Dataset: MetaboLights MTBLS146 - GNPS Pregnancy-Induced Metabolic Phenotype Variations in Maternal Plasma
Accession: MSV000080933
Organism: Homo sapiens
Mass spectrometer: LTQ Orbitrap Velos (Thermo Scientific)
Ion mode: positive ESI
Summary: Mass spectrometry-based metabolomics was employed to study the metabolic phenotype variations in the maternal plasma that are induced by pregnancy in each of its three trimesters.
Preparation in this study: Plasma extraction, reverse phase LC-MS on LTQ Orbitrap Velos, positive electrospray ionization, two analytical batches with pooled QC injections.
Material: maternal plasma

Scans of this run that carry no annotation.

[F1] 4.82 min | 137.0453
118.994;1.00|109.112;0.25|93.101;0.10|81.081;0.10|120.072;0.03

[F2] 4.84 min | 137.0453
118.946;1.00|109.096;0.26|81.099;0.09|91.006;0.09

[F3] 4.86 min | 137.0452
118.962;1.00|109.085;0.26|81.014;0.06|91.091;0.03

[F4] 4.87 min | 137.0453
118.972;1.00|95.109;0.12|81.061;0.08|120.062;0.03

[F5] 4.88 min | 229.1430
211.139;1.00|147.081;0.42|129.101;0.34|193.133;0.13|142.137;0.10|111.107;0.06|
141.144;0.04

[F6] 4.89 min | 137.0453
118.994;1.00|95.124;0.15|93.059;0.08|91.067;0.05|120.036;0.03

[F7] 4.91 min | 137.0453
118.963;1.00|93.062;0.08|91.050;0.05|120.118;0.04

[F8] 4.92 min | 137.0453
118.992;1.00|109.111;0.24|95.100;0.12|93.120;0.08

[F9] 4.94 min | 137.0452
118.980;1.00|109.118;0.32|93.126;0.10|91.089;0.05

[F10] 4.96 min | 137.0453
118.926;1.00|109.087;0.28|95.109;0.18|93.093;0.11|91.055;0.08

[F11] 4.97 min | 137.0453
118.938;1.00|109.047;0.25|95.086;0.13|93.089;0.11|90.981;0.07|81.047;0.07

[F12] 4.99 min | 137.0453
118.976;1.00|109.148;0.24|93.087;0.12|81.084;0.09|91.001;0.04|120.012;0.03
